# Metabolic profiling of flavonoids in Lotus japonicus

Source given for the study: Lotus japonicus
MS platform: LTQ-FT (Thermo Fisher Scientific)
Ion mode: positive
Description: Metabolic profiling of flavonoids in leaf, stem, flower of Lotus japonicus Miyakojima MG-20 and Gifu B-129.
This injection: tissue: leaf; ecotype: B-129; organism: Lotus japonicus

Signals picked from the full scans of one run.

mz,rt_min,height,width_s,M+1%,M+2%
844.0375,39.39,1.7e4,6,-,-
893.6274,39.41,2.5e4,6,-,-
440.5698,39.41,1.9e4,18,-,-
810.8944,39.41,6.4e4,6,-,-
730.2772,39.41,2.3e4,7,-,-
249.2059,39.42,4.2e4,8,-,-
303.0474,39.42,2.4e4,6,-,-
1012.7098,39.42,1.8e4,9,-,-
380.0264,39.43,8.7e4,4,-,-
893.4571,39.43,4.7e4,2,-,-
1012.5095,39.44,2.0e4,7,-,-
380.0320,39.45,2.4e4,17,-,-
893.3953,39.46,3.2e4,3,-,-
271.1878,39.47,2.2e4,11,-,-
844.2046,39.47,2.1e4,5,-,-
893.5095,39.48,2.6e4,15,-,-
386.0035,39.48,1.7e4,5,-,-
378.0350,39.50,7.0e4,21,-,-
249.2059,39.50,3.8e4,5,-,-
562.3335,39.50,1.8e4,13,-,-
266.2324,39.52,3.4e4,7,25,-
877.2730,39.52,2.0e4,8,-,-
972.8852,39.52,1.8e4,7,-,-
855.2915,39.53,8.2e4,10,45,13
893.6865,39.53,1.8e4,8,-,-
893.8044,39.55,2.6e4,7,-,-
540.9480,39.56,3.1e4,3,-,-
779.1112,39.56,4.0e4,4,-,-
972.7609,39.58,2.5e4,7,-,-
550.8483,39.58,1.9e4,28,-,-
540.6122,39.58,1.9e4,8,-,-
746.3074,39.59,5.4e4,10,33,-
751.2628,39.59,2.3e4,8,33,-
949.3523,39.59,2.1e4,4,-,-
1112.2992,39.59,1.7e4,4,-,-
1140.6125,39.60,2.4e4,5,-,-
865.2335,39.61,5.5e4,17,-,-
973.0103,39.61,4.6e4,18,-,-
249.2059,39.61,3.8e4,10,26,-
972.8857,39.61,3.7e4,11,-,-
667.2973,39.61,3.5e4,11,-,-
711.2703,39.61,2.4e4,11,44,-
729.2819,39.61,1.6e4,8,-,-
865.1202,39.62,8.3e4,10,-,-
266.2324,39.62,3.5e4,5,-,-
379.0390,39.63,3.6e4,3,-,-
864.8991,39.64,5.0e4,14,-,-
973.2615,39.64,4.2e4,17,-,-
778.9112,39.66,5.6e4,11,-,-
973.3875,39.66,3.5e4,9,-,-
778.4097,39.66,2.1e4,13,-,-
1139.6039,39.66,4.1e4,2,-,-
778.6102,39.67,4.7e4,22,-,-
846.9427,39.67,1.8e4,8,-,-
570.3271,39.68,2.4e4,4,-,-
973.1362,39.69,4.9e4,16,-,-
973.5115,39.69,2.8e4,8,-,-
377.0386,39.70,5.9e4,3,-,-
1111.8703,39.70,4.0e4,3,-,-
778.5101,39.70,4.6e4,13,-,-
865.3135,39.71,8.4e4,4,-,-
853.2523,39.72,4.2e4,10,48,-
1112.1546,39.72,2.9e4,13,-,-
207.1596,39.73,9.2e4,4,-,-
1110.6614,39.73,1.6e4,3,-,-
779.0117,39.73,3.7e4,20,-,-
855.2569,39.74,2.0e4,4,-,-
865.0104,39.75,4.5e4,23,81,-
973.3864,39.75,2.9e4,7,-,-
551.8549,39.76,1.7e4,18,-,-
540.6120,39.76,1.6e4,4,-,-
864.8686,39.77,2.6e4,3,-,-
1112.0120,39.78,2.9e4,10,-,-
778.7114,39.79,8.8e4,18,-,-
266.2324,39.80,3.5e4,8,-,-
865.4562,39.80,2.3e4,23,-,-
249.2059,39.81,3.8e4,7,-,-
271.1877,39.81,2.4e4,6,-,-
609.2680,39.81,1.8e4,17,-,-
534.2478,39.82,6.9e4,31,-,-
551.3518,39.84,5.2e4,49,-,-
610.2744,39.84,4.5e4,3,-,-
249.2058,39.89,4.5e4,5,-,-
266.2324,39.92,3.6e4,7,-,-
816.9846,39.94,4.1e4,59,36,-
1011.0224,39.94,1.8e4,9,-,-
1139.6506,39.96,8.6e4,157,64,-
388.1595,39.97,1.9e4,6,-,-
271.1878,39.98,2.4e4,10,-,-
818.9817,39.99,2.8e4,46,36,-
627.2858,40.00,5.5e4,8,25,-
665.2342,40.00,2.2e4,6,-,-
812.9903,40.00,1.8e4,62,-,-
681.2053,40.02,1.7e4,7,-,-
689.1991,40.02,1.6e4,10,-,-
1010.0191,40.03,6.7e4,13,-,-
266.2324,40.03,3.6e4,7,-,-
550.8487,40.03,2.1e4,17,-,-
447.2224,40.03,1.7e4,5,-,-
650.2551,40.04,2.5e4,4,-,-
